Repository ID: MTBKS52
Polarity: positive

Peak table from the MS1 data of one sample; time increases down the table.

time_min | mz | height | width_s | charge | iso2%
7.86 | 153.994 | 8.1e0 | 2 | - | -
7.86 | 117.939 | 6.7e0 | 3 | - | -
7.87 | 505.284 | 2.3e1 | 4 | - | -
7.87 | 130.009 | 6.1e0 | 5 | - | -
7.88 | 639.237 | 2.8e1 | 5 | - | -
7.88 | 169.982 | 1.6e1 | 2 | - | -
7.88 | 607.312 | 1.5e1 | 4 | - | -
7.88 | 259.901 | 4.1e0 | 4 | - | -
7.89 | 640.249 | 9.2e0 | 4 | - | -
7.90 | 130.970 | 3.7e1 | 13 | - | -
7.90 | 636.231 | 1.4e1 | 5 | - | -
7.91 | 301.256 | 3.2e1 | 4 | - | -
7.92 | 155.002 | 2.5e1 | 5 | - | -
7.92 | 531.309 | 2.4e1 | 4 | - | -
7.92 | 100.015 | 6.1e0 | 5 | - | -
7.92 | 115.969 | 1.8e1 | 4 | - | -
7.92 | 187.964 | 6.1e0 | 4 | - | -
7.92 | 138.981 | 4.1e0 | 4 | - | -
7.93 | 110.021 | 2.2e1 | 10 | - | -
7.93 | 111.520 | 1.3e1 | 5 | - | -
7.93 | 679.257 | 7.1e0 | 6 | - | -
7.95 | 169.980 | 1.7e1 | 6 | - | -
7.96 | 186.964 | 3.3e1 | 4 | - | -
7.96 | 102.016 | 4.1e0 | 3 | - | -
7.97 | 142.962 | 1.0e1 | 4 | - | -
7.97 | 102.097 | 1.8e1 | 5 | - | -
7.97 | 141.001 | 8.1e0 | 4 | - | -
7.98 | 142.967 | 1.7e1 | 3 | - | -
7.98 | 158.004 | 1.2e1 | 5 | - | -
7.98 | 147.970 | 4.1e0 | 5 | - | -
7.99 | 241.889 | 1.3e1 | 4 | - | -
8.00 | 185.983 | 1.4e1 | 4 | - | -
8.01 | 550.317 | 2.9e1 | 7 | - | -
8.01 | 513.304 | 5.1e0 | 4 | - | -
8.02 | 302.264 | 6.1e0 | 9 | - | -
8.03 | 110.019 | 2.6e1 | 8 | - | -
8.03 | 171.995 | 1.2e1 | 6 | - | -
8.03 | 126.962 | 7.2e0 | 6 | - | -
8.03 | 112.975 | 5.1e0 | 3 | - | -
8.04 | 111.526 | 1.0e1 | 4 | - | -
8.04 | 641.256 | 5.1e0 | 5 | - | -
8.05 | 102.097 | 1.6e1 | 7 | - | -
8.05 | 531.311 | 1.4e1 | 4 | - | -
8.06 | 125.968 | 5.1e0 | 4 | - | -
8.07 | 112.016 | 2.7e1 | 4 | - | -
8.08 | 111.985 | 2.2e1 | 10 | - | -
8.08 | 142.963 | 1.1e1 | 5 | - | -
8.08 | 117.935 | 6.1e0 | 5 | - | -
8.08 | 127.964 | 5.1e0 | 2 | - | -
8.08 | 303.915 | 4.1e0 | 3 | - | -
8.09 | 185.990 | 1.5e1 | 4 | - | -
8.09 | 184.993 | 1.1e1 | 5 | - | -
8.09 | 139.031 | 4.1e0 | 6 | - | -
8.10 | 159.972 | 1.1e1 | 5 | - | -
8.11 | 100.020 | 6.8e0 | 3 | - | -
8.11 | 176.972 | 4.1e0 | 6 | - | -
8.13 | 171.996 | 1.1e1 | 4 | - | -
8.14 | 139.961 | 7.1e0 | 5 | - | -
8.14 | 112.522 | 6.1e0 | 4 | - | -
8.14 | 202.009 | 6.1e0 | 2 | - | -
8.15 | 155.000 | 3.4e1 | 10 | - | -
8.15 | 184.975 | 1.0e1 | 5 | - | -
8.16 | 130.016 | 5.1e0 | 5 | - | -
8.17 | 111.985 | 2.6e1 | 4 | - | -
8.17 | 143.043 | 5.5e0 | 4 | - | -
8.19 | 102.093 | 2.1e1 | 16 | - | -
8.19 | 155.971 | 7.1e0 | 3 | - | -
8.19 | 224.013 | 4.1e0 | 3 | - | -
8.21 | 112.020 | 4.1e1 | 26 | - | -
8.22 | 115.114 | 4.1e0 | 3 | - | -
8.23 | 169.987 | 1.1e1 | 4 | - | -
8.23 | 111.522 | 1.1e1 | 12 | - | -
8.24 | 228.201 | 2.9e1 | 6 | - | -
8.24 | 142.967 | 1.4e1 | 5 | - | -
8.24 | 303.886 | 5.2e0 | 5 | - | -
8.24 | 153.015 | 4.1e0 | 2 | - | -
8.26 | 169.976 | 1.4e1 | 5 | - | -
8.27 | 101.072 | 6.1e0 | 5 | - | -
8.27 | 100.014 | 4.1e0 | 3 | - | -
8.29 | 229.205 | 8.1e0 | 5 | - | -
8.30 | 114.964 | 9.1e0 | 3 | - | -
8.32 | 109.103 | 4.1e0 | 5 | - | -
8.32 | 138.991 | 3.2e0 | 4 | - | -
8.35 | 112.018 | 3.8e1 | 35 | 1 | -
8.37 | 110.021 | 2.5e1 | 23 | - | -
8.38 | 201.012 | 2.7e1 | 5 | - | -
8.38 | 171.999 | 1.3e1 | 6 | - | -
8.38 | 100.018 | 9.1e0 | 8 | - | -
8.39 | 140.996 | 6.9e0 | 6 | - | -
8.40 | 102.015 | 7.1e0 | 4 | - | -
8.40 | 100.962 | 5.1e0 | 7 | - | -
8.41 | 100.511 | 2.2e1 | 21 | - | -
8.41 | 111.987 | 1.9e1 | 9 | - | -
8.41 | 142.969 | 1.2e1 | 8 | - | -
8.41 | 159.965 | 1.0e1 | 3 | - | -
8.41 | 112.521 | 9.1e0 | 7 | - | -
8.42 | 149.956 | 1.0e1 | 4 | - | -
8.42 | 166.988 | 4.1e0 | 3 | - | -
8.43 | 182.986 | 2.6e1 | 11 | - | -
8.43 | 184.988 | 1.0e1 | 5 | - | -
8.43 | 127.977 | 4.1e0 | 4 | - | -
8.44 | 117.938 | 6.1e0 | 5 | - | -
8.45 | 258.891 | 1.2e1 | 3 | - | -
8.46 | 101.074 | 8.1e0 | 5 | - | -
8.47 | 140.976 | 6.1e0 | 7 | - | -
8.50 | 186.960 | 2.8e1 | 7 | - | -
8.50 | 112.520 | 1.0e1 | 8 | - | -
8.51 | 139.029 | 5.1e0 | 5 | - | -
8.52 | 143.039 | 4.1e0 | 3 | - | -
8.52 | 301.910 | 4.1e0 | 4 | - | -
8.52 | 137.992 | 8.1e0 | 3 | - | -
8.53 | 102.095 | 2.1e1 | 33 | - | -
8.53 | 110.523 | 6.1e0 | 7 | - | -
8.54 | 112.964 | 1.0e1 | 4 | - | -
8.54 | 303.896 | 1.0e1 | 3 | - | -
8.55 | 111.987 | 2.0e1 | 5 | - | -
8.55 | 169.980 | 1.6e1 | 7 | - | -
8.57 | 111.522 | 1.3e1 | 13 | - | -
8.57 | 158.007 | 1.3e1 | 11 | - | -
8.57 | 101.510 | 5.1e0 | 5 | - | -
8.57 | 101.069 | 4.1e0 | 5 | - | -
8.58 | 149.954 | 5.1e0 | 4 | - | -
8.59 | 201.009 | 2.4e1 | 4 | - | -
8.59 | 127.968 | 8.1e0 | 4 | - | -
8.60 | 110.020 | 3.2e1 | 12 | - | -
8.60 | 142.969 | 1.2e1 | 4 | - | -
8.60 | 117.960 | 1.0e1 | 5 | - | -
8.62 | 111.982 | 1.9e1 | 5 | - | -
8.62 | 139.988 | 1.4e1 | 4 | - | -
8.62 | 143.965 | 8.6e0 | 4 | - | -
8.62 | 137.991 | 6.9e0 | 3 | - | -
8.62 | 107.075 | 6.1e0 | 4 | - | -
8.63 | 186.965 | 4.0e1 | 9 | - | -
8.63 | 153.992 | 4.1e0 | 3 | - | -
8.64 | 182.991 | 2.9e1 | 5 | - | -
8.65 | 102.012 | 7.1e0 | 5 | - | -
8.66 | 145.932 | 7.1e0 | 4 | - | -
8.67 | 112.967 | 1.0e1 | 5 | - | -
8.67 | 125.962 | 4.1e0 | 5 | - | -
8.67 | 139.029 | 4.1e0 | 5 | - | -
8.68 | 115.963 | 1.4e1 | 4 | - | -
8.68 | 149.968 | 9.1e0 | 2 | - | -
8.70 | 130.010 | 7.1e0 | 11 | - | -
8.70 | 100.010 | 5.9e0 | 4 | - | -
8.72 | 186.966 | 3.7e1 | 7 | - | -
8.73 | 155.003 | 2.9e1 | 10 | - | -
8.73 | 114.972 | 1.1e1 | 4 | - | -
8.73 | 102.132 | 8.1e0 | 4 | - | -
8.73 | 129.951 | 5.5e0 | 4 | - | -
8.74 | 130.971 | 4.1e1 | 15 | - | -
8.74 | 201.006 | 2.5e1 | 3 | - | -
8.74 | 111.525 | 1.1e1 | 5 | - | -
8.74 | 127.968 | 5.1e0 | 4 | - | -
8.74 | 117.938 | 5.0e0 | 5 | - | -
8.74 | 140.998 | 6.1e0 | 3 | - | -
8.76 | 130.007 | 8.1e0 | 3 | - | -
8.78 | 110.021 | 3.2e1 | 36 | - | -
8.78 | 182.990 | 2.7e1 | 5 | - | -
8.79 | 142.970 | 7.1e0 | 4 | - | -
8.79 | 241.890 | 1.7e1 | 15 | - | -
8.79 | 158.002 | 1.3e1 | 6 | - | -
8.79 | 165.997 | 4.7e0 | 4 | - | -
8.80 | 139.994 | 1.8e1 | 4 | - | -
8.80 | 171.993 | 1.0e1 | 5 | - | -
8.81 | 185.991 | 1.2e1 | 4 | - | -
8.83 | 159.971 | 1.7e1 | 6 | - | -
8.84 | 100.513 | 1.7e1 | 16 | - | -
8.85 | 102.037 | 6.4e0 | 2 | - | -
8.86 | 111.520 | 1.7e1 | 6 | - | -
8.87 | 114.972 | 9.8e0 | 4 | - | -
8.88 | 112.522 | 7.4e0 | 10 | - | -
8.88 | 149.962 | 5.1e0 | 5 | - | -
8.88 | 102.128 | 3.5e0 | 4 | - | -
8.89 | 111.985 | 2.1e1 | 7 | - | -
8.89 | 147.971 | 3.6e0 | 3 | - | -
8.90 | 185.980 | 1.6e1 | 6 | - | -
8.90 | 107.073 | 4.1e0 | 8 | - | -
8.92 | 115.967 | 1.9e1 | 8 | - | -
8.93 | 142.970 | 1.2e1 | 6 | - | -
8.94 | 201.009 | 2.1e1 | 6 | - | -
8.95 | 128.043 | 4.1e0 | 4 | - | -
8.96 | 127.969 | 4.1e0 | 2 | - | -
8.97 | 126.968 | 1.0e1 | 5 | - | -
8.98 | 137.968 | 5.1e0 | 5 | - | -
8.98 | 101.509 | 4.1e0 | 5 | - | -
8.99 | 102.093 | 1.6e1 | 8 | - | -
8.99 | 101.012 | 4.1e0 | 2 | - | -
9.00 | 139.024 | 5.1e0 | 6 | - | -
9.01 | 105.072 | 4.1e1 | 11 | - | -
9.01 | 121.067 | 2.5e1 | 4 | - | -
9.01 | 110.524 | 5.1e0 | 3 | - | -
9.01 | 474.247 | 3.6e1 | 4 | - | -
9.02 | 425.136 | 1.2e1 | 3 | - | -
9.02 | 149.026 | 8.1e0 | 5 | - | -
9.03 | 486.106 | 1.3e1 | 5 | - | -
9.03 | 112.960 | 1.2e1 | 12 | - | -
9.03 | 391.287 | 5.1e0 | 5 | - | -
9.04 | 474.255 | 3.4e1 | 8 | - | -
9.04 | 488.108 | 5.1e0 | 6 | - | -
9.04 | 102.139 | 4.1e0 | 4 | - | -
9.05 | 433.252 | 3.9e1 | 7 | - | -
9.05 | 404.217 | 2.4e1 | 6 | - | -
9.05 | 143.963 | 1.2e1 | 8 | - | -
9.05 | 790.384 | 7.4e0 | 5 | - | -
9.05 | 224.005 | 4.1e0 | 4 | - | -
9.05 | 127.053 | 4.1e0 | 4 | - | -
9.06 | 130.970 | 3.6e1 | 9 | - | -
9.07 | 466.227 | 2.6e1 | 7 | - | -
9.07 | 100.012 | 6.1e0 | 2 | - | -
9.07 | 114.965 | 6.1e0 | 4 | - | -
9.07 | 170.976 | 4.1e0 | 6 | - | -
9.07 | 169.986 | 9.1e0 | 4 | - | -
9.08 | 111.522 | 1.6e1 | 15 | - | -
9.09 | 186.961 | 3.4e1 | 4 | - | -
9.09 | 153.006 | 5.1e0 | 5 | - | -
9.10 | 121.069 | 1.8e1 | 11 | - | -
9.11 | 115.966 | 1.4e1 | 3 | - | -
9.11 | 114.977 | 9.5e0 | 5 | - | -
9.11 | 101.515 | 4.1e0 | 4 | - | -
9.12 | 267.119 | 1.7e1 | 3 | - | -
9.12 | 419.227 | 2.9e1 | 6 | - | -
9.12 | 121.120 | 4.1e0 | 5 | - | -
9.14 | 130.972 | 3.3e1 | 10 | - | -
9.14 | 102.093 | 2.3e1 | 5 | - | -
9.15 | 169.983 | 2.1e1 | 6 | - | -
9.15 | 281.106 | 1.1e1 | 5 | - | -
9.16 | 145.967 | 8.1e0 | 6 | - | -
9.18 | 245.006 | 4.1e0 | 5 | - | -
9.18 | 113.018 | 1.1e1 | 6 | - | -
9.18 | 303.888 | 1.1e1 | 6 | - | -
9.18 | 137.997 | 7.1e0 | 4 | - | -
9.18 | 107.078 | 4.1e0 | 7 | - | -
9.19 | 128.957 | 4.1e1 | 5 | - | -
9.20 | 100.019 | 6.1e0 | 3 | - | -
9.21 | 410.175 | 1.0e1 | 3 | - | -
9.22 | 185.987 | 1.1e1 | 6 | - | -
9.23 | 100.013 | 6.1e0 | 6 | - | -
9.24 | 186.961 | 3.2e1 | 6 | - | -
9.24 | 105.071 | 2.6e1 | 3 | - | -
9.25 | 389.175 | 1.0e1 | 4 | - | -
9.26 | 128.955 | 3.6e1 | 9 | - | -
9.26 | 409.169 | 3.5e1 | 3 | - | -
9.26 | 433.245 | 3.2e1 | 9 | - | -
9.26 | 115.968 | 1.9e1 | 9 | - | -
9.26 | 241.890 | 1.3e1 | 4 | - | -
9.26 | 101.080 | 7.1e0 | 4 | - | -
9.26 | 102.130 | 3.6e0 | 9 | - | -
9.29 | 138.982 | 7.1e0 | 6 | - | -
9.29 | 107.077 | 4.1e0 | 3 | - | -
9.30 | 158.009 | 1.5e1 | 5 | - | -
9.30 | 112.522 | 1.1e1 | 10 | - | -
9.31 | 114.973 | 6.9e0 | 6 | - | -
9.32 | 201.016 | 1.9e1 | 5 | - | -
9.32 | 102.095 | 1.6e1 | 5 | - | -
9.33 | 139.988 | 2.3e1 | 4 | - | -
9.34 | 130.972 | 3.2e1 | 7 | - | -
9.34 | 169.985 | 1.5e1 | 9 | - | -
9.34 | 110.522 | 5.1e0 | 3 | - | -
9.34 | 100.018 | 4.2e0 | 4 | - | -
9.34 | 117.960 | 1.2e1 | 5 | - | -
9.36 | 165.988 | 7.7e0 | 5 | - | -
9.37 | 124.962 | 6.1e0 | 3 | - | -
9.38 | 126.963 | 9.1e0 | 3 | - | -
9.39 | 139.961 | 6.1e0 | 4 | - | -
9.40 | 130.969 | 3.4e1 | 8 | - | -
9.40 | 111.987 | 1.3e1 | 4 | - | -
9.40 | 128.952 | 3.3e1 | 3 | - | -
9.40 | 159.972 | 1.0e1 | 4 | - | -
9.41 | 163.992 | 6.1e0 | 7 | - | -
9.41 | 117.967 | 5.2e0 | 6 | - | -
9.42 | 100.509 | 1.5e1 | 2 | - | -
9.42 | 115.965 | 1.3e1 | 4 | - | -
9.42 | 110.518 | 6.0e0 | 5 | - | -
9.43 | 115.969 | 1.9e1 | 6 | - | -
9.43 | 111.521 | 1.4e1 | 16 | - | -
9.44 | 182.988 | 2.6e1 | 8 | - | -
9.44 | 143.966 | 1.7e1 | 6 | - | -
9.45 | 112.521 | 1.5e1 | 4 | - | -
9.45 | 112.958 | 9.9e0 | 3 | - | -
9.46 | 141.000 | 9.0e0 | 3 | - | -
9.46 | 102.513 | 5.1e0 | 4 | - | -
9.47 | 171.996 | 6.1e0 | 4 | - | -
9.50 | 113.020 | 1.0e1 | 11 | - | -
9.50 | 141.005 | 7.1e0 | 4 | - | -
9.51 | 128.956 | 4.1e1 | 15 | - | -
9.51 | 165.996 | 8.1e0 | 4 | - | -
9.51 | 124.959 | 5.1e0 | 3 | - | -
9.51 | 100.512 | 2.4e1 | 6 | - | -
9.51 | 144.983 | 7.3e0 | 3 | - | -
9.53 | 102.092 | 1.9e1 | 6 | - | -
9.53 | 153.986 | 1.0e1 | 3 | - | -
9.53 | 125.971 | 5.1e0 | 5 | - | -
9.54 | 139.989 | 2.1e1 | 3 | - | -
9.55 | 115.965 | 1.2e1 | 5 | - | -
9.55 | 112.518 | 9.9e0 | 5 | - | -
9.56 | 182.987 | 2.9e1 | 9 | - | -
9.56 | 275.897 | 5.8e0 | 5 | - | -
9.56 | 101.070 | 7.1e0 | 2 | - | -
9.56 | 182.194 | 4.1e0 | 4 | - | -
9.57 | 100.511 | 2.4e1 | 33 | - | -
9.57 | 101.012 | 5.1e0 | 10 | - | -
9.58 | 111.985 | 1.8e1 | 8 | - | -
9.59 | 143.965 | 1.4e1 | 5 | - | -
9.61 | 100.013 | 6.9e0 | 8 | - | -
9.61 | 128.952 | 3.4e1 | 5 | - | -
9.61 | 186.966 | 3.4e1 | 7 | - | -
9.61 | 102.014 | 7.1e0 | 8 | - | -
9.61 | 187.958 | 6.1e0 | 4 | - | -
9.62 | 155.005 | 3.1e1 | 6 | - | -
9.62 | 111.523 | 1.9e1 | 12 | - | -
9.63 | 140.996 | 1.0e1 | 6 | - | -
9.63 | 303.887 | 9.1e0 | 3 | - | -
9.63 | 153.994 | 8.1e0 | 3 | - | -
9.64 | 304.894 | 4.1e0 | 2 | - | -
9.65 | 171.992 | 1.0e1 | 8 | - | -
9.65 | 113.019 | 8.2e0 | 6 | - | -
9.66 | 137.971 | 5.1e0 | 3 | - | -
9.67 | 102.095 | 1.6e1 | 14 | - | -
9.67 | 273.192 | 4.1e0 | 2 | - | -
9.68 | 142.963 | 1.1e1 | 7 | - | -
9.72 | 129.955 | 4.1e0 | 4 | - | -
9.74 | 184.992 | 1.6e1 | 7 | - | -
9.75 | 128.955 | 3.5e1 | 10 | - | -
9.75 | 102.127 | 5.1e0 | 7 | - | -
9.77 | 183.083 | 1.7e1 | 8 | - | -
9.78 | 201.015 | 2.6e1 | 6 | - | -
9.79 | 130.969 | 3.0e1 | 11 | - | -
9.79 | 139.988 | 2.0e1 | 15 | - | -
9.79 | 142.956 | 4.3e0 | 4 | - | -
9.80 | 241.884 | 1.4e1 | 6 | - | -
9.82 | 140.995 | 1.2e1 | 6 | - | -
9.82 | 102.515 | 4.1e0 | 6 | - | -
9.83 | 258.890 | 1.0e1 | 3 | - | -
9.83 | 139.021 | 5.9e0 | 4 | - | -
9.84 | 115.967 | 1.9e1 | 16 | - | -
9.86 | 155.000 | 3.0e1 | 14 | - | -
9.86 | 153.993 | 8.1e0 | 6 | - | -
9.87 | 142.971 | 1.2e1 | 3 | - | -
9.88 | 111.520 | 1.7e1 | 11 | - | -
9.88 | 101.077 | 9.1e0 | 4 | - | -
9.88 | 243.888 | 7.1e0 | 4 | - | -
9.88 | 127.966 | 4.1e0 | 5 | - | -
9.89 | 182.983 | 2.5e1 | 4 | - | -
9.89 | 149.955 | 9.1e0 | 3 | - | -
9.90 | 143.965 | 1.6e1 | 12 | - | -
9.92 | 101.506 | 4.1e0 | 4 | - | -
9.93 | 184.990 | 1.6e1 | 5 | - | -
9.94 | 110.021 | 3.5e1 | 56 | - | -
9.94 | 461.276 | 8.1e0 | 3 | - | -
9.94 | 151.959 | 5.1e0 | 4 | - | -
9.94 | 112.960 | 1.4e1 | 8 | - | -
9.95 | 139.993 | 2.8e1 | 4 | - | -
9.95 | 110.024 | 2.2e1 | 6 | - | -
9.96 | 114.978 | 7.1e0 | 4 | - | -
9.97 | 415.209 | 2.3e1 | 5 | - | -
9.97 | 437.192 | 6.1e0 | 4 | - | -
9.98 | 130.970 | 2.7e1 | 9 | - | -
9.98 | 165.987 | 8.5e0 | 3 | - | -
9.98 | 259.915 | 4.1e0 | 5 | - | -
9.98 | 125.970 | 4.1e0 | 5 | - | -
9.99 | 115.968 | 2.1e1 | 12 | - | -
10.00 | 154.997 | 2.5e1 | 5 | - | -
10.00 | 111.986 | 1.6e1 | 6 | - | -
10.00 | 184.985 | 1.1e1 | 3 | - | -
10.00 | 101.075 | 6.9e0 | 3 | - | -
10.02 | 415.218 | 1.8e1 | 4 | - | -
10.02 | 102.091 | 1.0e1 | 9 | - | -
10.04 | 243.890 | 1.2e1 | 3 | - | -
10.05 | 130.975 | 3.1e1 | 3 | - | -
10.05 | 186.965 | 2.8e1 | 3 | - | -
10.05 | 182.991 | 1.9e1 | 2 | - | -
10.05 | 111.123 | 6.1e0 | 5 | - | -
10.06 | 100.514 | 1.8e1 | 5 | - | -
10.06 | 113.017 | 7.1e0 | 4 | - | -
10.08 | 350.265 | 5.1e0 | 4 | - | -
10.10 | 155.006 | 2.4e1 | 3 | - | -
10.10 | 100.014 | 7.1e0 | 4 | - | -
10.11 | 114.016 | 4.1e0 | 5 | - | -
10.11 | 112.521 | 1.0e1 | 8 | - | -
10.12 | 143.962 | 1.6e1 | 6 | - | -
10.13 | 102.095 | 1.4e1 | 9 | - | -
10.13 | 169.982 | 1.0e1 | 2 | - | -
10.13 | 360.308 | 1.0e1 | 4 | - | -
10.14 | 415.216 | 1.6e1 | 2 | - | -
10.14 | 101.071 | 7.1e0 | 5 | - | -
10.14 | 147.975 | 7.1e0 | 4 | - | -
10.16 | 100.513 | 2.2e1 | 3 | - | -
10.17 | 346.301 | 2.0e1 | 8 | - | -
10.17 | 700.357 | 1.0e1 | 8 | - | -
10.18 | 699.364 | 2.8e1 | 7 | - | -
10.18 | 360.313 | 1.8e1 | 4 | - | -
10.18 | 101.012 | 5.1e0 | 4 | - | -
10.18 | 102.039 | 4.1e0 | 5 | - | -
10.19 | 497.316 | 2.9e1 | 6 | - | -
10.20 | 731.304 | 1.5e1 | 7 | - | -
10.20 | 169.979 | 1.1e1 | 4 | - | -
10.21 | 100.511 | 2.3e1 | 12 | - | -
10.21 | 117.966 | 8.1e0 | 8 | - | -
10.22 | 354.288 | 1.7e1 | 4 | - | -
10.22 | 366.147 | 1.4e1 | 8 | - | -
